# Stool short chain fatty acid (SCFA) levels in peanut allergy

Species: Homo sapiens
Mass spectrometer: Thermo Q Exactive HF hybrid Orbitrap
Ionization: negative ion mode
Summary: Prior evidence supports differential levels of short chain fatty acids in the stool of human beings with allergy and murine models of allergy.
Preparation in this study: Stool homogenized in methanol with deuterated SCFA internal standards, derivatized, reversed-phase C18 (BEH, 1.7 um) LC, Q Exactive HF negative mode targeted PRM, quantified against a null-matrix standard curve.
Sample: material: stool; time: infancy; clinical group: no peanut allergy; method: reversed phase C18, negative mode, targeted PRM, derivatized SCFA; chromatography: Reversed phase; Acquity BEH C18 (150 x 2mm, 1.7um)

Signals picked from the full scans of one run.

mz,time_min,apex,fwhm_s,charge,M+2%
223.0836,4.54,1.1e4,3,-,-
308.8753,4.54,5.7e3,3,-,-
353.8568,4.54,1.1e4,2,-,-
259.8826,4.54,5.5e3,3,-,-
266.9242,4.55,7.7e3,8,-,-
354.8584,4.55,7.2e3,10,-,-
174.8281,4.55,7.0e3,6,-,-
344.9796,4.55,6.7e3,2,-,-
191.0182,4.55,6.5e3,4,-,-
240.9109,4.55,8.6e3,69,-,-
213.1040,4.55,7.8e3,11,-,-
369.9062,4.55,7.8e3,17,-,-
156.9151,4.55,7.3e3,7,-,-
324.8827,4.55,6.8e3,3,-,-
336.8912,4.55,6.3e3,8,-,-
200.9192,4.56,6.5e3,7,-,-
169.0500,4.56,5.8e3,5,-,-
211.9181,4.56,7.1e3,14,-,-
438.2301,4.56,5.6e3,2,-,-
249.0194,4.57,8.0e3,4,-,-
208.8246,4.57,6.5e3,3,-,-
162.9328,4.57,5.9e3,4,-,-
273.9236,4.57,8.4e3,9,-,-
220.9878,4.57,5.8e3,2,-,-
203.8793,4.57,5.5e3,2,-,-
293.0615,4.58,1.9e4,4,-,-
353.8572,4.58,1.0e4,3,-,-
255.9186,4.58,5.9e3,3,-,-
191.9313,4.58,9.4e3,10,-,-
264.8895,4.58,7.4e3,5,-,-
230.9138,4.58,6.7e3,3,-,-
289.8907,4.58,6.3e3,6,-,-
269.8454,4.58,1.2e4,39,-,-
191.0190,4.58,8.2e3,5,-,-
180.9230,4.58,7.9e3,18,-,-
154.8977,4.58,6.4e3,16,-,-
288.9369,4.58,6.4e3,3,-,-
197.0428,4.58,5.8e3,7,-,-
233.9127,4.58,5.5e3,3,-,-
470.2528,4.59,2.6e4,3,1,-
207.9849,4.59,1.4e4,9,-,-
227.9014,4.59,8.8e3,23,-,-
207.8903,4.59,6.8e3,15,-,-
355.8940,4.59,6.0e3,6,-,-
159.9812,4.60,1.0e4,26,-,-
172.8673,4.60,8.9e3,3,-,-
258.8193,4.60,8.0e3,14,-,-
194.9327,4.60,7.8e3,9,-,-
319.8880,4.60,7.7e3,18,-,-
276.8798,4.60,6.3e3,3,-,-
219.0085,4.60,7.1e3,3,-,-
446.7667,4.60,6.9e3,6,-,-
187.0971,4.60,6.3e3,3,-,-
411.8553,4.60,5.8e3,2,-,-
353.8569,4.61,1.0e4,4,-,-
223.9179,4.61,6.4e3,19,-,-
252.9958,4.61,6.1e3,9,-,-
185.0063,4.61,9.1e3,18,-,-
239.1289,4.61,5.8e3,5,-,-
269.9820,4.61,5.6e3,11,-,-
268.8688,4.62,6.9e3,11,-,-
278.8536,4.62,6.5e3,5,-,-
168.9804,4.62,6.5e3,7,-,-
173.9957,4.62,6.0e3,4,-,-
227.1288,4.62,7.8e3,2,-,-
174.8283,4.62,7.5e3,3,-,-
277.9370,4.62,7.2e3,10,-,-
227.9667,4.62,6.4e3,8,-,-
248.9000,4.62,6.3e3,3,-,-
188.9072,4.62,6.2e3,4,-,-
215.8866,4.62,1.7e4,56,-,-
202.9971,4.62,7.1e3,30,-,-
176.8168,4.62,6.7e3,8,-,-
340.8601,4.62,5.7e3,1,-,-
354.8358,4.63,6.0e3,7,-,-
249.0194,4.63,7.0e3,4,-,-
172.8673,4.63,6.2e3,2,-,-
299.0164,4.63,6.1e3,7,-,-
297.8464,4.63,5.6e3,2,-,-
172.9574,4.64,7.6e3,27,-,-
205.8920,4.64,7.2e3,20,-,-
416.8475,4.64,7.0e3,8,-,-
259.9099,4.64,6.7e3,13,-,-
153.0161,4.64,6.0e3,3,-,-
185.0273,4.64,1.3e4,5,-,-
186.8923,4.64,7.5e3,4,-,-
265.8867,4.65,1.4e4,65,-,-
207.9842,4.65,1.4e4,12,-,-
372.9041,4.65,6.9e3,13,-,-
177.1288,4.65,6.6e3,2,-,-
219.0085,4.65,6.1e3,2,-,-
191.0192,4.65,7.3e3,2,-,-
276.9920,4.65,5.7e3,3,-,-
342.0948,4.66,2.9e4,4,-,-
355.8561,4.66,6.5e3,1,-,-
340.0791,4.66,1.2e4,3,-,-
333.8982,4.66,7.3e3,3,-,-
255.9186,4.66,5.8e3,2,-,-
295.8821,4.67,1.1e4,52,-,-
232.9149,4.67,2.3e4,3,-,-
269.9263,4.67,1.3e4,36,-,-
369.8616,4.67,7.5e3,55,-,-
429.8603,4.68,6.9e3,8,-,-
326.9041,4.68,6.8e3,4,-,-
254.9900,4.68,6.4e3,4,-,-
334.8810,4.68,6.2e3,2,-,-
336.8913,4.68,6.1e3,4,-,-
291.8750,4.68,6.9e3,2,-,-
161.0449,4.68,6.6e3,11,-,-
191.0188,4.68,5.8e3,2,-,-
353.8571,4.68,1.3e4,5,-,-
191.9312,4.68,8.2e3,2,-,-
199.8507,4.68,7.6e3,29,-,-
264.8895,4.68,6.8e3,6,-,-
278.8536,4.68,6.5e3,4,-,-
191.8674,4.68,5.7e3,5,-,-
198.9223,4.69,8.4e3,8,-,-
259.9341,4.69,7.5e3,9,-,-
184.0247,4.69,7.1e3,5,-,-
416.8475,4.69,6.9e3,14,-,-
174.8282,4.69,6.8e3,5,-,-
155.8734,4.69,6.2e3,3,-,-
254.0784,4.69,9.1e3,4,-,-
317.0070,4.70,6.0e3,3,-,-
443.0105,4.71,8.5e3,2,-,-
182.9881,4.71,7.4e3,14,-,-
351.9011,4.71,7.3e3,4,-,-
441.0136,4.71,7.3e3,4,-,-
191.0185,4.71,6.8e3,4,-,-
306.8594,4.71,6.1e3,2,-,-
254.0977,4.71,2.4e4,5,-,-
276.8798,4.71,6.8e3,8,-,-
354.8585,4.71,6.4e3,23,-,-
181.1539,4.71,2.4e4,4,-,-
174.8633,4.71,8.8e3,20,-,-
174.8284,4.71,6.8e3,3,-,-
321.9429,4.72,8.8e3,23,-,-
369.9062,4.72,7.9e3,14,-,-
301.8051,4.72,6.1e3,5,-,-
257.0057,4.73,6.1e3,5,-,-
222.9110,4.73,5.9e3,4,-,-
353.8574,4.73,1.2e4,6,-,-
245.1607,4.73,7.0e3,26,-,-
205.7870,4.73,5.7e3,5,-,-
276.9223,4.74,6.6e3,9,-,-
266.9242,4.74,6.1e3,11,-,-
231.8633,4.74,7.6e3,5,-,-
173.9440,4.74,6.8e3,19,-,-
213.1039,4.74,6.7e3,7,-,-
207.7830,4.74,5.8e3,2,-,-
203.0135,4.74,5.6e3,2,-,-
273.8848,4.75,6.9e3,2,-,-
265.9510,4.75,6.0e3,4,-,-
207.8781,4.75,1.4e4,8,-,-
235.9929,4.75,1.1e4,2,-,-
252.8837,4.75,7.2e3,2,-,-
187.0383,4.75,6.7e3,3,-,-
354.8358,4.75,5.8e3,3,-,-
194.9327,4.76,6.6e3,22,-,-
353.8575,4.76,9.8e3,4,-,-
225.8461,4.76,7.3e3,3,-,-
191.0193,4.76,6.5e3,7,-,-
200.9329,4.76,5.7e3,4,-,-
228.9636,4.77,8.5e3,69,-,-
197.0756,4.77,8.1e3,18,-,-
155.8734,4.77,6.1e3,8,-,-
253.9038,4.78,6.4e3,9,-,-
195.9129,4.78,5.9e3,5,-,-
179.8918,4.78,5.9e3,10,-,-
283.9296,4.78,7.8e3,18,-,-
375.8629,4.78,6.2e3,10,-,-
239.1289,4.78,5.6e3,1,-,-
446.7667,4.78,6.7e3,11,-,-
186.8922,4.79,7.4e3,7,-,-
180.8614,4.79,5.9e3,7,-,-
160.9821,4.80,6.5e3,2,-,-
259.9341,4.80,7.1e3,9,-,-
222.9110,4.80,6.6e3,4,-,-
157.9305,4.80,5.6e3,3,-,-
308.8753,4.81,5.9e3,5,-,-
264.8895,4.81,5.8e3,3,-,-
264.9096,4.81,7.7e3,7,-,-
161.0449,4.81,7.0e3,3,-,-
252.9960,4.81,5.7e3,3,-,-
289.9372,4.81,5.6e3,3,-,-
355.8560,4.81,5.5e3,3,-,-
159.0656,4.81,9.1e3,90,-,-
187.0971,4.81,5.6e3,5,-,-
224.0676,4.82,2.7e4,4,-,-
209.9292,4.82,6.3e3,32,-,-
414.7900,4.82,6.1e3,3,-,-
220.9500,4.82,5.6e3,3,-,-
353.8562,4.82,1.1e4,6,-,-
210.8340,4.82,6.6e3,7,-,-
200.8897,4.82,6.6e3,13,-,-
184.0246,4.82,5.9e3,2,-,-
152.9776,4.82,5.6e3,2,-,-
236.8575,4.83,7.0e3,1,-,-
217.0128,4.83,6.3e3,4,-,-
366.8703,4.83,5.8e3,3,-,-
